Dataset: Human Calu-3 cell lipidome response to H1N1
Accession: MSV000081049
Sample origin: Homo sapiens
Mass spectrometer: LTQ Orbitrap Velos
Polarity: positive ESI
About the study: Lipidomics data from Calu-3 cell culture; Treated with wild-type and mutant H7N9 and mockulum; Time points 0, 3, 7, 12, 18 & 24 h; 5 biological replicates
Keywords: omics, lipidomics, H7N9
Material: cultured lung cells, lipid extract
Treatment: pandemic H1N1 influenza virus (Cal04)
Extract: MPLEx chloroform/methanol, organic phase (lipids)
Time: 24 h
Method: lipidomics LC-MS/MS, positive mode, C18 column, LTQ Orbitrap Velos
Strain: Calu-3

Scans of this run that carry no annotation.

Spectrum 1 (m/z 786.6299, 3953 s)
172.820:3 184.077:100 185.042:7 185.958:6 187.948:4 308.327:3 382.180:11 392.378:8 426.257:3 448.467:26 453.281:8 600.551:6 622.623:3 743.620:9 767.868:22 768.794:4

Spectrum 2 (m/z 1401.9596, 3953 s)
342.105:9 382.221:5 439.276:7 451.180:6 661.483:5 800.809:31 825.685:30 839.584:30 852.223:10 1049.988:26 1085.971:9 1121.783:33 1263.550:10 1282.744:14 1284.197:25 1329.188:11 1341.131:45 1347.330:16 1358.335:28 1383.837:100

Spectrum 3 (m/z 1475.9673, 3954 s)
95.084:6 109.100:4 121.099:3 123.115:3 135.115:3 176.990:4 195.000:3 256.955:11 263.233:4 265.249:5 274.965:100 599.494:6 601.510:76 603.523:6 875.467:4

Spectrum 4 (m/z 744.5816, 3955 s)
183.974:100 480.395:3 504.406:5 603.621:18 684.534:12 685.603:4 702.500:3 725.848:5 726.762:5

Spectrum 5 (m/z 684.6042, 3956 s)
95.084:15 97.100:3 109.100:16 111.115:2 123.115:6 137.131:2 165.161:2 183.171:18 211.202:8 411.341:3 439.372:62 467.402:100 495.432:5

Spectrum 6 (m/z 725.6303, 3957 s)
311.374:10 312.220:17 340.311:19 343.326:9 361.299:26 362.246:15 364.365:58 365.332:55 367.442:12 386.289:10 390.208:11 399.472:9 468.467:18 469.439:10 497.293:7 579.765:7 581.617:6 612.445:7 624.474:11 627.650:18 632.704:8 665.642:21 666.664:100 667.600:12 669.784:10 671.462:7 675.829:7 680.742:12 682.698:31 683.588:11 689.507:10 691.614:7 705.223:8 706.832:14 707.698:83 708.644:29

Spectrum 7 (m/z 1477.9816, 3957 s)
95.084:8 109.100:5 121.100:3 123.116:2 176.990:4 194.999:3 256.955:11 265.250:4 274.965:100 275.969:7 276.970:3 599.495:2 601.509:27 602.514:37 603.518:20 604.528:4 1297.073:2

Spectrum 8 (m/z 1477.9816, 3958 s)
599.546:3 600.590:4 601.593:30 602.587:32 603.583:10 604.602:3 857.503:4 858.577:6 873.559:7 874.703:12 875.570:83 876.526:100 877.493:37 878.507:10 879.499:3

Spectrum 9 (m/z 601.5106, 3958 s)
91.053:9 93.069:26 95.084:100 96.088:17 97.064:5 97.100:32 105.069:8 107.084:24 108.087:5 109.100:59 110.103:13 111.079:6 111.115:13 119.084:10 121.100:44 122.103:9 123.115:32 124.118:8 133.099:12 135.115:36 136.118:9 137.130:14 147.115:9 149.130:21 150.134:7 151.146:8 153.125:5 161.130:9 163.146:11 175.145:8 247.239:6 263.233:12 264.237:7 265.249:14 266.252:9 601.510:10

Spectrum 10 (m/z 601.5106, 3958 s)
123.113:5 135.105:12 137.155:7 138.042:5 149.088:8 161.035:5 163.087:16 177.179:5 187.044:5 188.970:8 191.117:9 234.846:8 245.153:10 246.260:9 247.237:13 248.204:6 263.255:49 264.182:32 265.195:100 266.269:54 301.296:8 302.368:7 319.302:66 320.330:52 321.242:32 322.329:16 337.331:6 340.314:8 509.551:5 510.561:8 527.485:20 528.528:40 529.557:10 545.529:9 546.595:17 584.707:7

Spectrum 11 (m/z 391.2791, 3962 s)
109.032:12 134.926:7 173.054:6 177.072:4 195.090:3 293.076:14 294.360:100 308.909:2 317.298:8 328.196:8 374.234:8 375.047:6 377.004:15

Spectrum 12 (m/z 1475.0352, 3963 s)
575.457:3 597.540:3 599.628:10 600.612:16 601.653:24 602.547:13 603.598:3 626.670:2 847.410:4 850.610:2 853.388:3 856.821:4 857.739:4 871.602:9 873.584:38 874.532:35 875.551:100 876.640:43 877.596:2 899.652:8 900.625:6 902.460:2 1246.071:3 1429.157:3 1430.075:3 1431.662:5

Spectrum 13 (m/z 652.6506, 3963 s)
95.084:2 266.280:13 267.284:9 284.291:26 285.294:18 302.301:5 303.304:4 368.383:8 369.387:10 617.634:6 635.644:100

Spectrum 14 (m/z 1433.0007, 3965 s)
284.982:4 505.433:13 609.488:11 704.529:16 712.381:16 732.848:4 745.501:10 816.345:7 827.911:4 849.615:22 953.798:3 985.049:11 987.475:8 1034.091:13 1064.706:8 1110.084:8 1115.140:4 1273.224:11 1370.396:7 1371.341:14 1389.588:5 1394.139:6 1415.272:50 1416.283:18 1433.001:100

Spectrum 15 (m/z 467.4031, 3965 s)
95.084:100 97.100:16 109.100:72 111.115:9 123.115:30 137.130:13 148.868:2 151.145:3 155.140:10 165.162:5 183.171:20 193.193:3 211.203:11 467.401:52

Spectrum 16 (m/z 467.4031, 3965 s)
109.047:33 111.126:9 115.081:3 123.135:23 151.124:3 155.104:16 165.207:4 183.119:95 184.165:6 193.194:2 211.227:100 239.230:27 240.241:3 253.192:4 257.225:5 257.915:3 269.254:4 409.925:5 423.732:3 425.275:3 449.398:5 458.837:13

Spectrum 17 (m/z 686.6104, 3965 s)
95.084:17 96.088:6 97.099:4 109.099:15 123.115:5 137.130:4 165.162:4 183.171:11 184.174:8 211.200:4 212.207:5 292.296:4 308.291:8 320.327:6 342.019:4 343.007:5 355.068:5 357.064:5 359.023:4 361.021:6 411.340:18 412.344:44 413.347:32 431.078:8 439.372:22 440.375:68 441.378:67 467.402:20 468.406:72 469.408:100 495.433:4 496.436:19 497.439:39 524.466:11 525.470:21 686.605:32

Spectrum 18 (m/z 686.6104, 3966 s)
292.326:6 320.306:5 342.162:3 357.014:2 368.320:3 384.330:2 411.434:13 412.370:33 413.370:31 429.108:9 430.127:8 431.116:20 439.434:19 440.366:57 441.397:53 464.509:2 467.514:14 468.407:59 469.414:100 495.488:3 496.496:21 497.467:48 523.464:6 524.580:20 525.598:25 594.515:2 667.840:3 668.595:15 669.551:8 677.744:3

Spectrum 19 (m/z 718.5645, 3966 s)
183.994:100 378.414:2 435.848:2 577.607:17 593.363:2 700.744:6

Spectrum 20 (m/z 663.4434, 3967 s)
551.339:17 607.441:100

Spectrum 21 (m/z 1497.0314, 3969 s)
599.138:13 601.504:24 602.667:14 736.776:20 743.582:27 748.949:48 774.433:22 778.705:31 844.613:18 869.500:17 876.345:29 877.566:35 878.522:20 879.492:72 880.571:23 891.302:18 893.600:21 895.379:100 896.441:19 897.559:87 898.682:53 902.594:23 1064.800:15 1132.095:16 1257.378:16 1298.804:17 1380.898:28 1408.946:25 1437.321:27 1438.341:24 1456.195:25 1457.875:17 1462.174:33 1464.259:19 1478.255:13 1479.760:21

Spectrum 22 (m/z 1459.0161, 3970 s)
603.522:45 609.616:52 610.614:17 625.209:39 769.773:19 772.377:31 811.707:53 840.514:33 853.386:19 857.486:31 858.559:33 869.504:33 871.647:100 875.876:33 883.701:46 935.550:26 950.033:18 986.895:56 990.743:54 1002.710:54 1007.308:48 1122.592:30 1150.182:25 1237.307:89 1261.253:19 1271.814:58 1285.076:22 1296.043:73 1320.909:48 1337.144:46 1356.838:54 1407.258:35 1429.055:29 1440.225:94 1441.436:52 1442.757:36

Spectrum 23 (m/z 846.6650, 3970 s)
184.069:100 185.072:36 208.045:6 319.357:20 396.116:10 423.313:10 464.208:33 514.384:27 518.823:4 522.633:9 536.454:7 548.081:4 564.309:7 576.636:19 581.549:22 593.354:51 594.529:57 595.328:29 601.709:19 632.886:9 635.371:33 663.403:28 664.648:17 723.571:8 724.423:8 734.649:22 748.766:14 773.071:10 775.567:17 786.816:8 790.578:7 808.837:4 828.919:32

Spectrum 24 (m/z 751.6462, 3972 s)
91.052:2 97.100:2 99.971:2 133.931:2 139.832:2 146.982:3 184.070:100 185.074:31 186.075:23 207.967:2 209.945:2 265.177:2 327.115:2 334.830:2 338.128:2 361.269:3 387.285:3 388.289:6 391.267:3 414.669:2 522.253:2 547.634:2 596.446:2 653.483:10 689.606:3 729.096:2

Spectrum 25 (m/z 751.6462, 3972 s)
183.984:100 185.006:33 186.053:18 359.277:5 361.366:8 362.249:13 364.307:25 365.324:46 366.242:5 387.372:13 388.325:21 390.275:19 391.317:38 392.328:9 393.354:6 432.304:6 433.531:6 453.426:6 522.561:5 552.586:6 566.709:10 590.511:5 610.589:18 627.622:10 653.606:75 669.530:11 691.349:9 694.542:8 707.555:8 708.628:23 709.478:5 732.701:10 733.685:49 734.693:15 735.580:7 743.149:12

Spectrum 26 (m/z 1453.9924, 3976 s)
320.300:8 514.059:6 532.524:10 575.380:9 576.791:35 577.784:18 578.647:7 601.627:18 602.477:20 603.634:16 604.607:13 605.546:12 673.142:4 847.924:8 848.559:19 849.573:29 850.561:100 851.546:33 852.661:33 853.984:15 859.770:12 861.578:17 865.471:6 875.546:8 876.397:14 877.632:51 878.552:84 879.566:29 893.483:11 1033.645:5 1211.426:7 1225.548:4 1268.092:9 1365.474:14 1435.434:4 1440.003:26

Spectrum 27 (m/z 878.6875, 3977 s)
184.010:100 282.295:2 283.254:2 309.307:3 310.295:2 592.577:6 604.660:2 695.709:2 737.753:11 818.589:6 819.716:26 820.750:3 835.674:19 861.160:2

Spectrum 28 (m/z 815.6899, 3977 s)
184.050:100 185.107:11 208.165:2 298.073:9 311.101:2 336.401:16 455.330:8 466.434:13 486.663:9 505.012:4 510.456:11 605.434:30 610.378:15 648.562:5 667.232:4 673.804:26 693.179:6 699.236:6 757.825:8 761.783:5 792.333:9 799.064:68

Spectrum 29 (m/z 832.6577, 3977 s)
95.084:3 124.998:3 184.070:100 185.074:18 186.075:12 689.630:2 690.638:3 691.639:32

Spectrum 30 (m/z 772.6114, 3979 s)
184.001:100 263.931:2 433.246:2 465.298:4 504.351:10 518.558:3 598.837:3 640.664:4 648.680:8 708.792:3 729.471:5 754.731:4

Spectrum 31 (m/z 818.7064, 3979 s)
184.044:100 185.092:13 186.095:4 297.205:2 378.456:8 390.267:2 414.102:2 536.496:2 566.262:4 567.314:4 633.808:2 677.609:5 694.681:15 695.761:3 759.766:5 789.549:4 800.849:22 802.273:4 808.184:4

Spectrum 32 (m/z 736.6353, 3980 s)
184.096:4 437.393:95 439.382:6 465.433:97 467.446:4 493.436:7 519.542:4 547.496:22 575.538:100 701.590:2 719.042:3 719.672:31

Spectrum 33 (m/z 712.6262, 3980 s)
95.084:10 97.100:5 109.100:11 111.115:4 127.110:14 128.113:4 135.115:4 137.130:3 201.144:3 211.202:5 212.208:3 237.218:4 240.236:4 265.247:4 266.249:4 294.313:2 410.326:3 411.341:22 412.344:53 413.347:37 437.356:16 438.360:35 439.365:40 440.376:45 441.378:39 465.386:11 466.390:38 467.393:38 494.423:5 495.419:7 522.455:6 523.457:11 549.480:6 550.482:44 551.487:100 689.617:3

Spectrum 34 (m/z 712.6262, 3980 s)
411.351:18 412.390:41 413.363:32 437.434:7 438.404:21 439.386:39 440.406:41 441.417:36 465.431:9 466.426:31 467.458:36 468.432:3 469.506:2 494.517:4 495.441:5 522.513:6 523.591:13 549.519:11 550.557:42 551.536:100 694.761:9 695.634:27

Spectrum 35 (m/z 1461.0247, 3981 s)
559.270:17 599.805:21 601.356:26 602.639:24 604.847:23 639.452:21 799.126:18 844.533:28 853.545:36 854.443:19 859.674:100 860.875:51 861.714:31 871.629:37 872.547:27 873.742:50 874.563:19 881.475:18 884.518:21 885.401:41 886.705:43 899.628:36 976.562:19 1107.314:20 1133.967:17 1250.863:24 1271.169:23 1290.403:17 1307.250:27 1328.229:17 1386.153:17 1414.174:25 1428.250:32 1431.175:18 1440.594:20 1443.292:71

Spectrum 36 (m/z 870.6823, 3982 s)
184.015:100 293.076:2 522.371:2 587.553:2 588.522:3 606.568:5 613.588:3 687.792:3 811.635:4

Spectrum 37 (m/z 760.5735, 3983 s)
184.026:100 741.791:2 742.806:3

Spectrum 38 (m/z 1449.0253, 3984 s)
573.587:16 575.625:11 599.659:17 600.560:16 601.646:13 602.722:30 612.415:8 827.639:8 828.573:10 829.395:7 845.362:18 846.483:24 847.592:100 848.486:44 849.493:69 850.618:30 853.548:7 854.653:8 855.454:14 856.584:13 858.274:9 862.810:8 873.631:56 874.477:30 875.812:47 876.631:46 877.459:11 878.735:10 899.389:7 900.565:6 965.842:7 980.321:7 1212.942:9 1265.012:9 1430.166:9 1431.495:11

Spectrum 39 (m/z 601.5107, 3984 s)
91.053:12 93.069:32 95.084:100 97.064:5 97.100:26 99.079:2 105.069:9 107.084:27 109.100:56 111.079:6 111.115:8 119.084:10 121.100:40 123.115:24 133.099:14 135.115:29 137.131:9 147.115:8 149.130:16 151.146:4 153.125:4 161.130:7 163.146:8 165.161:3 175.146:6 189.161:2 247.238:3 263.233:4 265.249:4 601.513:4

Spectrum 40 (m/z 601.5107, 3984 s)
131.035:6 135.053:13 137.035:6 147.133:7 149.077:21 151.145:7 159.042:6 161.083:9 163.164:16 165.105:5 171.099:4 173.100:6 175.105:10 177.180:12 185.107:6 189.080:9 191.146:10 203.160:6 213.081:6 245.273:14 247.156:15 249.264:7 259.214:4 263.173:84 265.251:86 266.289:12 301.303:7 319.268:100 320.282:13 321.307:30 339.340:15 509.587:15 510.611:4 527.480:25 545.613:16 583.584:13
